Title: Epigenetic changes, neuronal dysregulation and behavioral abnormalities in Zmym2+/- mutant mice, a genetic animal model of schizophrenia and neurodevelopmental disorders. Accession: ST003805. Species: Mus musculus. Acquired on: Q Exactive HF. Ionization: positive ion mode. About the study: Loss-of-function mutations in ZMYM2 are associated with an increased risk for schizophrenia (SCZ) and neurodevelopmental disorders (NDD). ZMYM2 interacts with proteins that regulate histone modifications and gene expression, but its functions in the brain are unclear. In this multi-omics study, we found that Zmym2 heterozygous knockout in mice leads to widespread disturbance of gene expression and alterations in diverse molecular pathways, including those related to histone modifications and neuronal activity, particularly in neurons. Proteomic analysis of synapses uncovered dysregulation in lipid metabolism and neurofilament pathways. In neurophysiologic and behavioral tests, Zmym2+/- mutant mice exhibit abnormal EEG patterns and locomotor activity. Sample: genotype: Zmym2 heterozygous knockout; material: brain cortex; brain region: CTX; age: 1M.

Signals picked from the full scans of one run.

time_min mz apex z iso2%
8.34 106.086 3.5e5 1 -
8.34 123.056 2.7e5 - -
8.35 114.066 1.3e6 - -
8.35 132.102 8.2e5 1 -
8.35 125.091 9.2e5 - -
8.35 102.128 6.8e5 - -
8.36 125.091 7.7e5 - -
8.36 84.044 6.4e5 - -
8.37 148.061 2.8e6 - -
8.37 134.045 2.0e6 - -
8.38 118.087 7.1e5 - -
8.38 187.108 5.3e5 - -
8.38 247.156 6.5e5 - -
8.39 230.096 6.3e5 1 -
8.39 134.045 1.9e6 - -
8.39 104.071 1.3e6 - -
8.39 114.066 1.1e6 - -
8.39 170.033 6.3e5 - -
8.41 148.061 2.5e6 - -
8.41 102.128 6.7e5 - -
8.41 100.076 2.1e6 - -
8.41 152.022 6.9e5 - -
8.42 125.091 1.4e6 1 -
8.42 137.071 1.0e6 - -
8.42 206.140 8.9e5 1 -
8.42 263.146 2.5e6 - -
8.42 165.114 4.6e5 - -
8.42 100.076 1.9e6 - -
8.42 133.074 1.4e6 - -
8.43 125.084 2.4e5 - -
8.43 125.987 2.8e5 - -
8.43 186.981 2.7e5 - -
8.44 134.045 1.5e6 - -
8.45 152.022 1.3e6 - -
8.46 694.309 4.9e5 1 -
8.46 72.055 3.3e5 - -
8.46 171.030 3.3e5 - -
8.46 432.171 2.2e6 - -
8.46 136.048 1.7e6 - -
8.46 416.197 1.1e6 - -
8.46 285.128 2.8e6 - -
8.47 301.102 1.7e6 1 -
8.47 563.241 5.0e5 - -
8.48 264.143 1.4e6 - -
8.48 132.508 4.1e5 - -
8.48 247.176 6.6e5 - -
8.48 526.289 6.2e5 - -
8.48 87.079 4.9e5 - -
8.49 72.056 4.1e5 - -
8.49 131.648 3.8e5 - -
8.49 394.215 6.0e5 - -
8.49 547.267 4.0e5 - -
8.50 103.806 3.2e5 - -
8.50 118.065 2.9e5 - -
8.51 132.049 1.5e6 - -
8.51 104.409 5.5e5 - -
8.51 234.002 4.0e5 - -
8.52 132.105 1.2e6 - -
8.52 104.410 2.7e5 - -
8.52 207.207 1.5e6 - -
8.52 176.103 5.2e5 - -
8.53 132.069 1.2e6 - -
8.53 103.807 4.5e5 - -
8.53 276.144 3.3e5 - -
8.53 132.091 3.3e5 - -
8.53 270.202 2.7e5 - -
8.53 141.000 2.4e5 - -
8.54 286.131 2.8e5 - -
8.55 218.139 1.2e6 - -
8.55 694.309 4.5e5 - -
8.56 118.065 3.1e5 - -
8.56 171.030 2.7e5 - -
8.57 308.091 3.3e5 - -
8.58 175.108 7.7e5 - -
8.58 247.159 2.5e5 - -
8.59 74.096 2.2e6 - -
8.60 100.076 2.0e6 1 -
8.62 132.080 1.3e6 - -
8.62 198.053 6.3e5 - -
8.62 238.045 2.9e5 - -
8.62 114.066 2.7e6 - -
8.62 196.170 9.7e5 - -
8.62 104.071 9.1e5 - -
8.62 254.019 3.5e5 - -
8.63 276.119 6.1e5 - -
8.63 116.071 5.0e5 - -
8.63 101.071 4.4e5 - -
8.63 198.185 1.6e6 - -
8.65 147.076 1.7e6 - -
8.65 74.096 2.6e6 - -
8.65 100.076 2.0e6 - -
8.65 148.060 1.7e6 - -
8.66 118.086 9.0e5 - -
8.67 140.996 3.4e5 - -
8.67 184.986 2.0e6 - -
8.67 116.071 4.3e5 - -
8.67 87.044 3.1e5 - -
8.68 216.085 4.6e5 - -
8.69 184.986 2.3e6 - -
8.70 147.076 1.5e6 - -
8.70 143.959 6.0e5 - -
8.70 140.996 4.1e5 - -
8.70 125.071 3.0e5 - -
8.70 145.954 2.6e5 - -
8.70 118.087 7.6e5 - -
8.70 151.035 5.1e5 - -
8.72 114.066 2.0e6 - -
8.72 147.076 1.3e6 - -
8.72 184.986 2.3e6 1 39
8.72 100.076 2.0e6 - -
8.72 151.035 1.4e6 - -
8.73 74.096 2.4e6 - -
8.73 133.074 6.3e5 - -
8.73 139.988 4.1e5 1 36
8.73 116.071 3.9e5 - -
8.73 243.170 3.3e5 1 -
8.73 153.033 2.7e5 - -
8.74 198.185 1.6e6 - -
8.74 196.170 9.6e5 - -
8.74 110.009 1.6e6 - -
8.74 261.144 1.2e6 1 -
8.74 153.033 6.5e5 - -
8.74 133.074 4.5e5 - -
8.75 129.066 2.9e6 - -
8.76 147.076 1.2e6 - -
8.77 245.161 2.2e6 1 -
8.77 153.033 1.9e6 - -
8.77 169.046 4.7e5 - -
8.77 94.045 4.0e5 - -
8.78 128.020 1.6e6 - -
8.78 192.062 2.8e5 - -
8.78 154.059 2.5e5 - -
8.78 184.986 1.6e6 - -
8.79 94.045 5.5e5 - -
8.79 82.537 8.4e5 - -
8.80 124.087 2.1e6 - -
8.80 116.071 3.9e5 - -
8.80 170.033 1.8e6 - -
8.80 147.076 9.7e5 - -
8.80 130.050 5.8e5 - -
8.80 204.123 4.4e5 - -
8.80 130.017 3.5e5 - -
8.81 169.046 8.2e5 1 16
8.81 83.060 4.6e5 1 -
8.81 82.537 9.7e5 - -
8.81 196.170 1.0e6 - -
8.81 130.017 3.9e5 - -
8.82 265.015 1.3e6 - -
8.82 148.060 1.0e6 - -
8.82 118.086 7.8e5 - -
8.82 140.996 2.7e5 - -
8.82 147.076 1.0e6 - -
8.82 267.013 3.6e5 - -
8.83 112.006 1.3e6 1 -
8.83 94.045 7.7e5 - -
8.83 123.041 4.6e5 - -
8.83 266.016 2.7e5 - -
8.84 124.087 2.2e6 - -
8.84 198.185 1.7e6 - -
8.84 184.986 1.3e6 - -
8.84 288.290 6.3e5 - -
8.84 192.062 5.4e5 - -
8.84 223.989 5.0e5 - -
8.84 242.000 4.9e5 - -
8.84 112.006 1.2e6 - -
8.85 85.028 3.8e5 - -
8.85 185.984 5.3e5 - -
8.86 112.006 1.0e6 - -
8.87 152.038 2.5e6 - -
8.87 146.118 1.9e6 - -
8.87 148.060 1.0e6 - -
8.88 124.087 1.8e6 - -
8.88 145.050 2.4e5 - -
8.88 100.076 2.1e6 - -
8.88 198.185 1.7e6 - -
8.88 184.986 1.2e6 - -
8.89 146.118 2.2e6 - -
8.89 85.028 1.0e6 1 -
8.89 205.121 7.9e5 1 21
8.90 153.033 2.4e6 - -
8.90 100.076 1.9e6 - -
8.91 74.096 1.9e6 - -
8.91 148.060 1.0e6 - -
8.91 118.086 9.0e5 - -
8.92 263.168 4.3e5 - -
8.92 144.957 2.5e5 - -
8.92 170.033 1.4e6 - -
8.92 148.060 1.0e6 - -
8.92 133.074 3.3e5 - -
8.93 100.076 2.1e6 - -
8.93 162.112 3.2e5 - -
8.93 133.080 1.1e6 - -
8.94 184.986 1.1e6 - -
8.94 125.986 5.3e5 - -
8.95 147.076 6.3e5 - -
8.95 198.185 1.7e6 - -
8.95 118.086 1.3e6 - -
8.97 125.986 1.0e6 - -
8.97 170.033 2.6e6 1 7
8.97 118.086 1.6e6 - -
8.97 153.033 1.0e6 - -
8.97 144.982 3.9e5 - -
8.98 205.126 1.7e6 - -
8.98 134.045 5.9e5 - -
8.98 154.059 2.5e5 - -
8.99 100.076 2.1e6 - -
8.99 125.986 1.3e6 - -
8.99 114.066 1.1e6 - -
8.99 162.100 3.1e5 - -
8.99 198.185 1.7e6 - -
8.99 147.115 2.9e5 - -
8.99 74.096 2.2e6 - -
8.99 148.060 1.0e6 - -
8.99 118.065 3.0e5 - -
8.99 123.056 3.0e5 - -
9.00 124.087 2.0e6 - -
9.00 125.986 2.1e6 - -
9.01 152.082 2.9e5 - -
9.01 141.000 2.7e5 - -
9.02 203.139 2.8e5 - -
9.02 200.068 7.5e5 - -
9.02 184.095 5.2e5 - -
9.02 102.128 4.4e5 - -
9.03 323.217 5.2e5 - -
9.03 163.110 1.9e6 - -
9.03 103.039 4.0e5 - -
9.03 249.152 2.4e5 - -
9.04 74.096 2.0e6 - -
9.04 100.076 2.0e6 - -
9.05 248.149 1.8e6 - -
9.05 199.189 2.7e5 - -
9.05 196.170 1.0e6 - -
9.05 102.091 3.6e5 - -
9.06 162.119 6.1e5 - -
9.07 216.085 4.9e5 - -
9.07 158.027 5.8e5 - -
9.08 100.076 2.1e6 - -
9.08 176.011 1.0e6 - -
9.08 141.066 5.0e5 - -
9.08 74.096 2.0e6 - -
9.09 143.082 1.4e6 - -
9.09 84.960 1.0e6 - -
9.09 176.128 4.8e5 - -
9.09 198.185 1.7e6 - -
9.09 213.123 4.0e5 - -
9.10 151.035 2.0e6 - -
9.10 124.087 1.6e6 - -
9.11 156.042 4.7e5 - -
9.11 148.061 8.4e5 - -
9.12 143.082 2.6e6 1 -
9.12 170.033 1.4e6 - -
9.12 139.058 1.0e6 - -
9.12 196.170 9.7e5 - -
9.12 162.109 5.6e5 - -
9.13 151.035 1.5e6 - -
9.13 110.009 5.7e5 - -
9.13 134.045 4.9e5 - -
9.13 102.128 3.6e5 - -
9.14 74.096 1.9e6 - -
9.14 147.076 3.7e5 1 -
9.15 74.096 1.9e6 - -
9.15 151.035 1.3e6 - -
9.15 114.066 9.3e5 - -
9.16 148.060 7.9e5 - -
9.16 156.042 2.8e6 - -
9.16 114.067 1.1e6 - -
9.17 84.960 1.3e6 - -
9.17 168.016 2.4e5 - -
9.18 249.156 3.9e5 - -
9.18 196.170 8.9e5 - -
9.19 100.076 2.0e6 - -
9.19 156.042 3.0e6 1 -
9.19 198.185 1.7e6 - -
9.19 140.068 6.9e5 - -
9.19 257.147 2.6e5 - -
9.20 148.060 7.7e5 - -
9.20 74.096 1.8e6 - -
9.20 163.116 8.5e5 - -
9.22 114.066 9.9e5 - -
9.23 151.035 9.2e5 - -
9.23 170.033 6.7e5 - -
9.23 143.997 5.0e5 - -
9.24 196.170 9.7e5 - -
9.24 148.060 7.8e5 - -
9.24 100.076 2.0e6 - -
9.24 124.087 1.5e6 - -
9.24 138.055 5.1e5 - -
9.27 148.061 6.8e5 - -
9.27 265.177 9.0e5 - -
9.27 133.080 3.2e5 - -
9.27 184.986 4.3e5 - -
9.27 118.066 2.5e5 - -
9.29 123.056 2.5e5 - -
9.30 170.033 9.7e5 - -
9.30 148.060 6.3e5 - -
9.30 143.997 5.1e5 - -
9.30 158.027 3.8e5 - -
9.30 104.107 2.6e6 - -
9.31 84.960 1.1e6 - -
9.31 138.055 6.1e5 - -
9.32 100.076 2.0e6 - -
9.32 104.107 2.8e6 - -
9.32 114.066 9.2e5 - -
9.32 138.055 7.2e5 - -
9.32 86.060 2.8e5 - -
9.33 104.071 4.7e5 - -
9.33 100.076 2.0e6 - -
9.33 148.060 6.7e5 - -
9.34 196.170 9.8e5 - -
9.34 104.107 2.1e6 - -
9.34 138.055 6.9e5 - -
9.35 163.116 4.0e5 - -
9.36 312.166 2.8e5 - -
9.37 74.096 1.9e6 - -
9.37 100.076 2.1e6 - -
9.37 158.027 4.4e5 - -
9.37 163.116 3.9e5 - -
9.37 102.128 2.6e5 - -
9.37 176.116 1.1e6 - -
9.37 306.188 8.7e5 1 -
9.37 146.118 6.0e5 - -
9.37 134.045 3.4e5 1 -
9.38 116.071 3.3e5 1 -
9.38 127.123 2.9e5 1 -
9.38 158.092 2.5e5 - -
9.39 124.087 1.4e6 - -
9.39 148.060 5.9e5 - -
9.39 349.230 5.5e5 1 -
9.39 292.198 4.5e5 1 -
9.40 84.960 9.5e5 - -
9.40 167.013 2.9e6 - -
9.40 118.086 2.3e6 - -
9.41 146.118 5.8e5 - -
9.41 84.960 1.0e6 - -
9.41 175.123 5.1e5 - -
9.42 167.013 2.7e6 - -
9.42 124.087 1.3e6 - -
9.42 189.135 5.0e5 1 -
9.42 123.056 2.5e5 - -
9.43 102.128 2.6e5 - -
9.44 175.115 4.1e5 - -
9.44 156.077 5.1e5 - -
9.45 124.087 1.3e6 - -
9.45 114.066 7.7e5 - -
9.45 158.027 4.3e5 - -
9.45 196.170 8.6e5 - -
9.46 145.105 4.8e5 - -
9.46 156.077 6.8e5 - -
9.46 104.071 4.7e5 - -
9.46 100.076 2.0e6 - -
9.46 74.096 1.6e6 - -
9.46 112.087 4.1e5 1 -
9.46 101.071 2.7e5 - -
9.47 118.087 2.2e6 - -
9.47 204.123 6.8e5 - -
9.47 367.143 3.5e5 - -
9.47 158.118 3.1e5 - -
9.48 114.066 7.6e5 - -
9.49 124.087 1.3e6 - -
9.49 123.056 2.5e5 - -
9.49 167.013 2.5e6 - -
9.49 118.087 2.1e6 - -
9.49 74.096 1.6e6 - -
9.49 156.077 1.1e6 - -
9.51 158.027 4.4e5 - -
9.52 100.076 2.0e6 - -
9.52 124.087 1.3e6 - -
9.52 156.077 1.2e6 - -
9.52 176.123 1.1e6 - -
9.52 148.061 5.9e5 - -
9.52 204.123 5.7e5 - -
9.52 146.118 3.7e5 - -
9.53 100.076 1.9e6 - -
9.53 118.087 1.8e6 - -
9.54 148.060 5.5e5 - -
9.55 147.113 5.2e5 - -
9.56 148.060 5.3e5 - -
9.56 147.113 2.7e6 - -
9.57 100.076 2.0e6 - -
9.57 156.077 1.5e6 - -
9.58 84.960 7.2e5 - -
9.58 148.060 5.3e5 - -
9.58 204.123 3.9e5 - -
9.58 130.086 2.6e6 - -
9.58 104.071 4.9e5 - -
9.59 156.077 1.9e6 1 -
9.59 176.122 1.3e6 - -
9.59 196.170 1.0e6 - -
9.59 133.081 4.1e5 - -
9.59 148.060 5.3e5 - -
9.59 129.103 2.5e5 - -
9.60 118.087 2.1e6 - -
9.60 72.081 1.5e6 - -
9.60 146.118 2.9e5 - -
9.60 84.960 7.5e5 - -
9.61 100.076 2.1e6 - -
9.61 198.185 1.7e6 - -
9.61 124.087 1.2e6 - -
9.61 84.081 1.2e6 - -
9.61 175.122 3.3e5 - -
